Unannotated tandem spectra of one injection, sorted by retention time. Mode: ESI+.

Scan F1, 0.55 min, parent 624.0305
BEGIN PEAKS
[622.029,999]
[540.004,100]
[477.987,43]
[558.014,38]
[393.969,28]
[624.033,26]
[455.985,26]
[475.991,25]
END PEAKS

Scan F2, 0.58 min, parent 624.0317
BEGIN PEAKS
[622.029,999]
[540.004,113]
[477.987,49]
[558.014,34]
[393.969,26]
[455.986,26]
[475.992,26]
[624.031,26]
END PEAKS

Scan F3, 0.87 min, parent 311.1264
BEGIN PEAKS
[216.053,999]
[198.044,866]
[170.048,745]
[159.063,478]
[152.035,369]
[198.093,342]
[188.057,341]
[281.090,302]
[114.089,295]
[186.020,295]
[234.063,260]
[150.056,192]
[217.055,192]
[299.103,189]
[206.098,179]
[206.072,171]
[282.093,170]
[300.107,150]
[207.113,136]
[284.135,134]
[199.044,133]
[183.080,117]
[129.104,108]
[162.946,106]
[217.085,106]
[144.099,102]
[285.090,102]
[107.055,100]
[164.052,100]
[280.086,99]
[187.026,96]
[152.110,93]
[201.239,93]
[139.998,91]
[141.054,91]
[201.028,91]
END PEAKS

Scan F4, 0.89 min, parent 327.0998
BEGIN PEAKS
[170.025,999]
[299.104,582]
[188.037,482]
[214.016,447]
[186.021,387]
[281.093,339]
[232.025,183]
[168.009,105]
[300.106,89]
[171.027,72]
[168.031,70]
[196.014,69]
[204.032,60]
[187.026,59]
[189.038,55]
[282.099,49]
[301.108,42]
[233.031,40]
[184.003,40]
[279.094,38]
[212.018,37]
[96.081,35]
[297.107,34]
[169.032,32]
[298.109,32]
[169.012,28]
[252.090,26]
[136.077,24]
[110.977,24]
[114.089,24]
[172.026,23]
[201.016,23]
[322.127,21]
[215.019,21]
[167.000,20]
[165.996,20]
END PEAKS

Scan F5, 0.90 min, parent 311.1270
BEGIN PEAKS
[216.053,999]
[198.043,920]
[159.061,883]
[299.104,744]
[198.096,715]
[114.091,541]
[281.095,437]
[150.055,415]
[186.019,385]
[152.038,340]
[141.051,257]
[170.049,245]
[188.058,219]
[234.065,212]
[206.069,202]
[300.109,177]
[168.011,165]
[204.031,162]
[206.100,161]
[282.095,155]
[96.080,138]
[297.108,138]
[280.096,129]
[141.994,126]
[205.031,122]
[158.064,114]
[301.104,108]
[196.012,99]
[283.095,99]
[229.027,97]
[281.136,96]
[199.041,92]
[203.049,92]
[90.871,89]
[170.024,88]
[104.061,82]
END PEAKS

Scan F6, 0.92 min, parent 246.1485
BEGIN PEAKS
[151.074,999]
[136.073,789]
[170.048,550]
[152.037,479]
[160.079,424]
[188.058,368]
[142.068,346]
[133.065,277]
[114.090,190]
[199.112,138]
[206.068,137]
[171.052,100]
[96.080,68]
[203.989,46]
[153.042,45]
[150.021,44]
[168.032,43]
[152.074,37]
[190.058,37]
[189.063,37]
[109.988,33]
[186.021,33]
[105.061,32]
[47.029,31]
[190.108,30]
[153.104,29]
[159.893,28]
[160.006,27]
[153.070,27]
[167.088,26]
[211.071,25]
[161.084,25]
[140.165,25]
[241.085,25]
END PEAKS

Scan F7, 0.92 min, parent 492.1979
BEGIN PEAKS
[190.054,999]
[172.044,943]
[303.138,818]
[302.052,755]
[283.133,700]
[285.129,632]
[284.041,580]
[208.065,563]
[379.114,552]
[266.029,413]
[397.124,386]
[265.121,302]
[301.143,275]
[170.049,170]
[265.989,159]
[284.132,142]
[380.120,127]
[191.056,122]
[286.132,113]
[173.046,112]
[304.141,103]
[283.999,98]
[188.060,96]
[209.068,85]
[266.122,75]
[285.041,71]
[226.075,69]
[267.035,68]
[299.108,63]
[264.027,52]
[303.199,52]
[303.052,49]
[114.089,48]
[379.071,45]
[195.114,45]
[302.142,45]
END PEAKS

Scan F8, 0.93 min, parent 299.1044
BEGIN PEAKS
[151.075,999]
[299.105,366]
[160.080,344]
[170.049,274]
[249.030,250]
[188.059,241]
[281.096,229]
[186.022,209]
[142.068,207]
[231.023,189]
[283.133,174]
[213.010,170]
[136.062,149]
[185.011,147]
[185.999,144]
[131.006,135]
[232.036,135]
[152.036,127]
[248.897,125]
[143.070,124]
[283.884,115]
[296.942,115]
[51.031,112]
[272.950,112]
[102.919,110]
[117.090,110]
[171.025,110]
[186.094,110]
[265.122,110]
[112.075,109]
[118.945,109]
[198.166,109]
[229.882,109]
[246.145,105]
[129.099,104]
[140.993,104]
END PEAKS

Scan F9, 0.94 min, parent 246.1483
BEGIN PEAKS
[151.075,999]
[136.073,687]
[170.048,631]
[152.038,541]
[188.059,517]
[160.078,386]
[142.069,358]
[133.064,179]
[206.069,167]
[114.091,150]
[153.040,87]
[199.114,80]
[96.081,79]
[153.072,72]
[152.076,60]
[171.051,60]
[210.124,48]
[174.044,38]
[150.022,38]
[168.037,33]
[156.033,32]
[101.875,30]
[93.048,28]
[186.040,28]
[189.065,27]
[115.098,26]
[154.804,25]
[169.926,25]
[161.083,25]
[104.894,23]
[190.106,23]
[151.021,22]
[223.998,22]
END PEAKS

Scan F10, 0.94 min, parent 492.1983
BEGIN PEAKS
[172.044,999]
[190.054,922]
[303.138,688]
[285.127,677]
[283.133,520]
[302.051,474]
[208.065,418]
[284.040,404]
[379.115,353]
[397.124,296]
[301.145,228]
[266.030,224]
[265.121,207]
[170.047,164]
[284.137,126]
[265.985,123]
[286.130,115]
[283.996,106]
[191.060,98]
[304.141,92]
[380.115,88]
[398.124,75]
[188.059,71]
[285.040,71]
[152.038,66]
[302.144,56]
[321.144,56]
[226.076,52]
[303.055,50]
[266.125,47]
[284.994,43]
[282.047,39]
[302.093,35]
[210.066,34]
[136.076,33]
[258.149,32]
END PEAKS

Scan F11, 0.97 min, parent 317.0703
BEGIN PEAKS
[188.069,999]
[146.059,735]
[203.989,655]
[221.996,622]
[205.097,405]
[114.091,373]
[206.092,334]
[144.079,291]
[189.073,288]
[307.112,265]
[282.101,200]
[159.089,195]
[147.061,173]
[197.088,166]
[308.117,158]
[150.053,153]
[170.060,151]
[159.061,147]
[289.102,133]
[222.995,124]
[205.985,115]
[251.136,113]
[230.929,109]
[186.025,107]
[202.066,103]
[220.071,103]
[240.007,100]
[176.955,99]
[204.062,98]
[223.999,97]
[118.066,95]
[270.185,95]
[271.141,95]
[220.045,93]
[269.134,93]
[299.104,93]
END PEAKS

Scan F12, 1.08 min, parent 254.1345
BEGIN PEAKS
[186.021,999]
[170.026,579]
[159.061,514]
[204.031,427]
[150.056,364]
[114.091,346]
[188.035,284]
[168.010,255]
[198.094,216]
[196.015,210]
[203.048,179]
[141.050,161]
[96.079,154]
[185.036,126]
[187.026,83]
[199.999,69]
[166.015,68]
[184.024,65]
[115.092,50]
[206.101,46]
[232.024,43]
[205.040,41]
[197.097,39]
[167.013,37]
[210.056,37]
[160.061,33]
[131.972,33]
[140.001,33]
[142.014,32]
[171.026,32]
[227.043,32]
[158.062,32]
[132.045,30]
[211.019,30]
[141.995,29]
[149.059,28]
END PEAKS

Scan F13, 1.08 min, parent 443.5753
BEGIN PEAKS
[300.106,999]
[299.103,511]
[301.106,377]
[283.093,295]
[282.098,281]
[214.016,239]
[232.027,238]
[285.089,142]
[215.020,141]
[281.091,141]
[303.098,135]
[328.104,132]
[188.033,131]
[233.034,118]
[268.946,112]
[189.039,97]
[284.094,94]
[144.009,93]
[170.026,86]
[216.035,76]
[142.013,73]
[190.014,68]
[327.098,67]
[171.030,62]
[170.052,56]
[242.069,56]
[225.097,56]
[186.017,50]
[251.053,50]
[245.943,48]
[305.119,48]
[304.111,47]
[216.021,47]
[346.126,46]
[201.132,46]
[240.078,46]
END PEAKS

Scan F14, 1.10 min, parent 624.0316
BEGIN PEAKS
[622.029,999]
[540.005,129]
[477.987,53]
[558.016,48]
[393.969,39]
[475.992,29]
[624.032,26]
[455.987,25]
[331.954,23]
[415.972,22]
[413.976,22]
END PEAKS

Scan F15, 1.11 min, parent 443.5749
BEGIN PEAKS
[300.106,999]
[299.105,698]
[283.094,645]
[301.103,635]
[214.017,441]
[282.095,342]
[281.091,327]
[303.102,295]
[215.021,289]
[170.025,287]
[232.026,278]
[233.029,261]
[251.050,194]
[329.100,193]
[328.104,186]
[142.014,165]
[285.089,160]
[189.037,144]
[302.110,132]
[305.114,126]
[188.006,120]
[170.046,115]
[188.033,113]
[297.073,102]
[377.030,100]
[186.009,98]
[171.027,96]
[327.098,94]
[334.108,93]
[237.040,85]
[284.940,83]
[336.022,83]
[168.008,81]
[286.949,80]
[398.022,80]
[240.074,79]
END PEAKS

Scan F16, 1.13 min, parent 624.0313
BEGIN PEAKS
[622.029,999]
[540.005,129]
[477.988,57]
[558.014,52]
[475.993,36]
[393.970,32]
[455.986,26]
[624.032,25]
[415.971,25]
[331.953,22]
END PEAKS

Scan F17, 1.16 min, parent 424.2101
BEGIN PEAKS
[216.054,999]
[198.043,795]
[234.063,356]
[311.126,272]
[170.047,100]
[199.047,76]
[200.044,57]
[217.056,55]
[329.138,55]
[206.071,53]
[152.040,49]
[188.058,49]
[265.119,37]
[276.154,37]
[193.097,32]
[309.105,31]
[313.207,28]
[187.110,27]
[312.133,27]
[264.979,24]
[313.122,24]
[72.025,23]
[191.048,23]
[220.047,23]
[283.126,22]
[69.877,22]
[129.034,21]
[329.193,21]
[113.977,20]
[292.985,20]
END PEAKS

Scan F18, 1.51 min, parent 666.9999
BEGIN PEAKS
[622.026,999]
[623.029,365]
[540.001,172]
[602.020,172]
[136.061,146]
[559.014,146]
[624.021,145]
[397.219,143]
[297.994,135]
[250.949,125]
[287.978,125]
[620.387,117]
[283.094,112]
[440.285,108]
[486.943,108]
[396.954,105]
[443.285,103]
[456.073,101]
[558.017,101]
[640.469,101]
[426.230,99]
[204.981,98]
[378.439,94]
[477.982,94]
[272.132,90]
[350.011,90]
[515.731,90]
[584.065,90]
[240.043,85]
[253.130,85]
[295.187,85]
[650.286,85]
[375.155,83]
[435.995,83]
[648.969,83]
[196.109,81]
END PEAKS

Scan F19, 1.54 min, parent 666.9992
BEGIN PEAKS
[622.022,999]
[540.004,295]
[602.016,183]
[289.938,139]
[623.029,118]
[462.159,99]
[215.057,98]
[247.985,98]
[483.982,98]
[484.118,93]
[416.023,92]
[544.196,91]
[519.989,86]
[363.781,85]
[475.987,85]
[330.377,84]
[136.059,82]
[230.054,82]
[265.115,82]
[135.036,81]
[604.992,79]
[136.077,77]
[513.004,77]
[516.815,77]
[534.102,77]
[166.072,75]
[582.023,74]
[207.113,72]
[371.997,72]
[388.085,72]
[416.978,72]
[436.037,72]
[458.317,72]
[264.976,71]
[266.029,71]
[538.111,67]
END PEAKS

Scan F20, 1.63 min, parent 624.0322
BEGIN PEAKS
[622.029,999]
[540.005,134]
[477.988,46]
[558.015,36]
[393.969,32]
[475.992,29]
[455.985,27]
[624.030,25]
[413.975,20]
[541.005,20]
END PEAKS

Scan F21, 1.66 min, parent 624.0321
BEGIN PEAKS
[622.029,999]
[540.004,117]
[477.987,47]
[558.014,36]
[393.969,34]
[475.991,27]
[455.987,24]
[624.033,21]
END PEAKS

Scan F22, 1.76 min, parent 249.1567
BEGIN PEAKS
[136.072,999]
[115.958,284]
[154.083,247]
[137.077,210]
[133.973,172]
[224.933,151]
[81.011,121]
[160.917,117]
[90.947,112]
[134.941,107]
[211.932,107]
[138.081,105]
[151.983,101]
[222.157,98]
[140.995,96]
[188.922,92]
[191.026,92]
[222.128,92]
[168.922,89]
[189.940,89]
[113.960,85]
[114.981,84]
[121.063,80]
[149.958,80]
[177.116,80]
[188.002,80]
[99.041,78]
[148.986,78]
[155.976,78]
[178.024,76]
[208.953,76]
[133.066,75]
[226.956,75]
[179.017,73]
[207.032,73]
[240.067,73]
END PEAKS

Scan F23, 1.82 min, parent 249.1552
BEGIN PEAKS
[136.074,999]
[115.960,268]
[113.963,103]
[186.944,103]
[171.997,101]
[118.943,97]
[181.103,97]
[224.132,97]
[144.919,95]
[155.088,95]
[137.011,90]
[179.920,89]
[137.077,87]
[166.913,87]
[154.086,86]
[149.073,84]
[127.099,82]
[143.115,81]
[232.154,81]
[201.880,79]
[207.983,79]
[199.001,78]
[100.922,75]
[235.171,75]
[133.107,73]
[152.034,73]
[135.917,71]
[156.177,71]
[99.979,70]
[234.900,70]
[178.914,68]
[115.081,65]
[205.987,62]
[104.101,60]
[115.942,60]
[116.961,60]
END PEAKS

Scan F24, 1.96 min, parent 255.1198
BEGIN PEAKS
[170.026,999]
[186.022,400]
[188.033,339]
[168.007,226]
[196.014,195]
[172.989,180]
[169.913,167]
[216.053,167]
[214.014,161]
[130.074,159]
[206.935,154]
[96.077,148]
[168.085,148]
[111.105,145]
[232.020,145]
[182.989,141]
[97.994,139]
[236.077,137]
[197.146,132]
[111.982,130]
[171.028,130]
[184.960,124]
[225.861,124]
[123.082,119]
[152.068,119]
[196.170,117]
[185.926,115]
[187.932,115]
[141.962,113]
[169.794,113]
[167.921,111]
[204.037,111]
[169.022,109]
[169.988,109]
[151.021,106]
[180.996,104]
END PEAKS

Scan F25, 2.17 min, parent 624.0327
BEGIN PEAKS
[622.029,999]
[540.004,132]
[477.987,55]
[393.969,38]
[558.015,37]
[475.991,32]
[455.986,28]
[413.975,21]
[624.031,21]
END PEAKS

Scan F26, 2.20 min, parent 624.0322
BEGIN PEAKS
[622.029,999]
[540.005,127]
[477.988,51]
[558.014,40]
[393.969,37]
[475.991,31]
[455.985,26]
[624.032,25]
[415.969,24]
[541.007,21]
[331.952,20]
END PEAKS

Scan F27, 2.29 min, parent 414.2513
BEGIN PEAKS
[129.101,999]
[187.108,501]
[230.149,415]
[348.707,293]
[168.076,215]
[110.070,212]
[112.086,204]
[131.117,160]
[208.099,157]
[215.140,149]
[254.149,146]
[143.116,145]
[364.197,135]
[282.153,134]
[158.090,132]
[169.058,130]
[171.111,130]
[155.077,124]
[157.023,123]
[242.146,114]
[140.999,111]
[166.087,107]
[251.047,105]
[197.131,98]
[256.126,98]
[74.040,97]
[167.067,97]
[299.171,96]
[159.095,95]
[225.163,93]
[121.081,92]
[223.000,92]
[309.065,92]
[300.846,91]
[127.085,90]
[249.113,90]
END PEAKS

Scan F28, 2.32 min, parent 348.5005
BEGIN PEAKS
[129.101,999]
[226.151,682]
[136.074,535]
[188.068,511]
[142.085,502]
[110.072,488]
[226.118,450]
[209.098,393]
[175.122,374]
[120.080,369]
[247.935,369]
[130.058,365]
[279.102,360]
[270.173,350]
[175.043,346]
[232.036,341]
[122.039,336]
[151.077,336]
[123.077,331]
[179.015,331]
[298.155,327]
[132.985,322]
[222.086,322]
[257.085,322]
[328.159,322]
[146.056,317]
[277.692,317]
[52.022,312]
[125.068,312]
[156.098,312]
[185.169,312]
[204.003,312]
[274.143,312]
[278.156,312]
[112.081,308]
[189.111,308]
END PEAKS

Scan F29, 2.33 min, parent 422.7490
BEGIN PEAKS
[244.162,999]
[187.137,985]
[129.099,920]
[211.149,882]
[147.109,815]
[329.225,799]
[239.144,636]
[112.084,477]
[136.072,452]
[357.218,452]
[398.280,439]
[175.113,428]
[312.197,411]
[339.214,395]
[313.198,384]
[157.103,382]
[169.130,357]
[104.051,344]
[185.163,336]
[340.189,336]
[102.053,330]
[130.084,322]
[161.098,309]
[143.114,306]
[254.143,292]
[197.125,290]
[314.206,290]
[355.190,290]
[268.158,284]
[341.196,281]
[181.078,279]
[225.090,268]
[296.165,268]
[381.246,268]
[240.165,263]
[308.139,252]
END PEAKS

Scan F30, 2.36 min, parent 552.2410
BEGIN PEAKS
[318.151,999]
[199.098,943]
[171.106,926]
[207.104,665]
[120.075,374]
[185.084,295]
[172.111,253]
[282.137,234]
[110.071,223]
[300.142,219]
[147.070,195]
[221.101,195]
[203.092,193]
[181.086,175]
[281.120,175]
[136.069,172]
[183.140,161]
[319.155,157]
[129.097,155]
[215.104,151]
[222.108,147]
[211.060,144]
[226.147,144]
[169.087,142]
[152.057,141]
[153.093,135]
[162.089,135]
[231.088,128]
[200.101,124]
[226.105,124]
[230.102,122]
[512.191,118]
[454.998,116]
[531.928,116]
[143.074,115]
[243.163,114]
END PEAKS

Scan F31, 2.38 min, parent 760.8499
BEGIN PEAKS
[342.115,999]
[413.147,664]
[240.124,454]
[169.090,413]
[444.225,351]
[213.078,227]
[141.095,227]
[612.307,222]
[360.124,198]
[241.070,185]
[102.050,163]
[259.084,160]
[130.045,156]
[324.104,152]
[541.275,139]
[545.769,136]
[445.222,132]
[343.116,130]
[426.215,129]
[311.158,127]
[431.158,126]
[408.209,118]
[613.310,115]
[266.140,104]
[361.123,103]
[414.149,103]
[212.129,100]
[195.067,98]
[298.128,97]
[167.076,91]
[316.102,91]
[479.239,83]
[380.213,82]
[241.127,81]
[112.034,77]
[276.141,71]
END PEAKS

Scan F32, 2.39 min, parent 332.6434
BEGIN PEAKS
[156.069,999]
[136.070,655]
[110.066,542]
[235.109,341]
[237.112,323]
[120.076,268]
[253.119,210]
[192.092,154]
[174.083,146]
[162.094,136]
[101.067,128]
[107.044,109]
[129.095,105]
[193.088,105]
[138.059,102]
[91.051,89]
[137.074,88]
[197.117,76]
[129.062,72]
[175.089,70]
[111.071,70]
[135.060,70]
[147.107,68]
[202.114,67]
[93.037,67]
[186.116,67]
[112.068,65]
[215.130,65]
[283.127,65]
[146.056,64]
[119.045,62]
[238.114,60]
[207.113,59]
[157.071,56]
[159.065,56]
[113.060,55]
END PEAKS

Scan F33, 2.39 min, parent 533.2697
BEGIN PEAKS
[173.122,999]
[201.114,942]
[313.139,899]
[244.120,868]
[145.055,480]
[398.221,480]
[187.099,451]
[331.146,447]
[327.153,412]
[416.238,366]
[216.126,342]
[314.140,322]
[268.114,305]
[312.181,298]
[169.088,270]
[129.097,263]
[213.111,258]
[155.076,241]
[157.088,221]
[426.217,217]
[175.110,213]
[240.126,200]
[531.305,200]
[226.113,195]
[159.104,191]
[264.123,190]
[290.150,190]
[286.123,188]
[110.069,186]
[203.134,184]
[515.260,178]
[187.137,177]
[368.218,175]
[164.083,173]
[282.135,171]
[180.100,169]
END PEAKS

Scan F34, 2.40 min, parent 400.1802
BEGIN PEAKS
[129.098,999]
[120.075,875]
[115.953,867]
[110.067,531]
[288.189,523]
[103.050,520]
[116.066,495]
[247.923,358]
[141.096,355]
[130.099,350]
[147.107,341]
[215.106,339]
[130.084,322]
[256.166,322]
[166.055,314]
[197.158,308]
[241.114,297]
[127.080,294]
[187.106,283]
[180.107,281]
[136.068,278]
[115.082,264]
[121.080,264]
[361.930,264]
[189.113,259]
[311.935,256]
[155.995,253]
[244.155,248]
[372.032,248]
[288.851,239]
[123.114,237]
[315.138,231]
[187.135,226]
[393.957,226]
[157.087,223]
[312.160,220]
END PEAKS

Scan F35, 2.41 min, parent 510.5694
BEGIN PEAKS
[136.072,999]
[110.068,978]
[175.114,539]
[488.268,440]
[417.231,427]
[201.081,418]
[266.117,359]
[209.097,336]
[337.187,308]
[173.087,287]
[304.152,286]
[287.126,283]
[181.102,244]
[248.107,209]
[155.077,200]
[408.222,200]
[258.101,199]
[269.115,185]
[365.181,185]
[157.128,163]
[116.067,158]
[158.088,151]
[436.217,145]
[185.123,138]
[102.051,137]
[215.132,135]
[395.157,122]
[493.237,120]
[337.150,117]
[129.063,117]
[247.100,109]
[227.097,108]
[157.094,108]
[400.206,106]
[137.074,105]
[164.113,104]
END PEAKS

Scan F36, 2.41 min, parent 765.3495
BEGIN PEAKS
[765.346,999]
[337.189,797]
[110.068,783]
[365.184,689]
[209.097,490]
[408.218,432]
[436.217,313]
[651.783,300]
[175.115,298]
[622.274,247]
[652.292,246]
[745.358,246]
[238.123,236]
[266.116,229]
[181.103,191]
[111.071,190]
[413.153,161]
[395.158,158]
[192.072,154]
[756.844,140]
[445.230,139]
[280.130,138]
[437.217,136]
[157.093,133]
[164.115,132]
[235.110,118]
[243.126,116]
[488.272,116]
[182.109,113]
[216.094,113]
[157.131,111]
[746.357,109]
[422.178,107]
[557.227,105]
[763.419,103]
[269.114,101]
END PEAKS

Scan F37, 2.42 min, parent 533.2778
BEGIN PEAKS
[173.123,999]
[313.141,763]
[244.122,605]
[145.055,590]
[201.117,556]
[331.153,306]
[226.113,291]
[312.182,237]
[416.235,230]
[398.227,194]
[203.135,192]
[264.126,179]
[187.104,176]
[216.128,158]
[129.101,134]
[327.160,134]
[309.141,121]
[381.203,111]
[295.136,108]
[202.122,106]
[444.237,103]
[221.114,99]
[408.215,97]
[229.113,95]
[158.088,92]
[269.124,92]
[268.120,91]
[382.228,91]
[426.227,90]
[157.132,87]
[199.099,87]
[288.150,85]
[380.226,85]
[231.091,84]
[290.163,83]
[283.164,82]
END PEAKS

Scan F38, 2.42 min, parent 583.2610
BEGIN PEAKS
[136.072,999]
[258.100,679]
[175.114,544]
[488.268,361]
[102.051,332]
[129.062,324]
[187.066,284]
[247.101,230]
[201.081,219]
[221.084,214]
[287.125,191]
[230.106,164]
[329.136,164]
[265.110,144]
[269.117,128]
[259.106,115]
[292.120,110]
[141.061,108]
[304.151,107]
[101.067,106]
[137.075,106]
[275.095,105]
[489.271,105]
[393.169,102]
[375.157,91]
[185.123,86]
[417.238,83]
[129.099,81]
[240.091,81]
[202.082,78]
[186.081,73]
[464.199,73]
[155.077,72]
[314.158,68]
[400.206,68]
[418.240,67]
END PEAKS

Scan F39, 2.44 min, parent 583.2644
BEGIN PEAKS
[136.072,999]
[187.066,527]
[488.270,514]
[129.062,480]
[258.102,457]
[102.053,419]
[175.114,414]
[329.137,363]
[287.129,328]
[101.067,308]
[201.083,284]
[269.120,279]
[137.075,262]
[265.108,256]
[221.086,253]
[304.154,222]
[141.061,204]
[247.104,185]
[403.149,174]
[292.124,172]
[558.009,164]
[400.205,157]
[227.097,156]
[332.119,154]
[181.088,149]
[158.089,142]
[120.077,139]
[259.100,135]
[454.721,130]
[243.129,129]
[110.069,126]
[489.272,123]
[257.124,122]
[304.116,121]
[130.047,119]
[417.237,119]
END PEAKS

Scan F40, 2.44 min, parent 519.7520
BEGIN PEAKS
[129.100,999]
[198.083,650]
[141.063,607]
[159.072,374]
[120.078,255]
[216.091,253]
[276.163,251]
[232.089,209]
[131.080,196]
[259.132,169]
[145.058,166]
[113.068,153]
[199.087,152]
[180.072,146]
[374.230,140]
[241.122,124]
[133.058,105]
[153.063,100]
[229.113,94]
[274.111,94]
[287.130,92]
[231.104,90]
[201.119,89]
[197.161,86]
[217.097,86]
[207.106,85]
[214.077,84]
[130.102,84]
[507.241,82]
[170.087,78]
[224.095,72]
[181.082,71]
[137.033,71]
[204.093,71]
[277.090,71]
[129.066,70]
END PEAKS

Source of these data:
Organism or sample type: Homo sapiens
Acquired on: maXis
Material: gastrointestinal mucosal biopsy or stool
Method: organic extract, maXis
Study: Human dataset
Keywords: Human, Gastrointestinal tract
MassIVE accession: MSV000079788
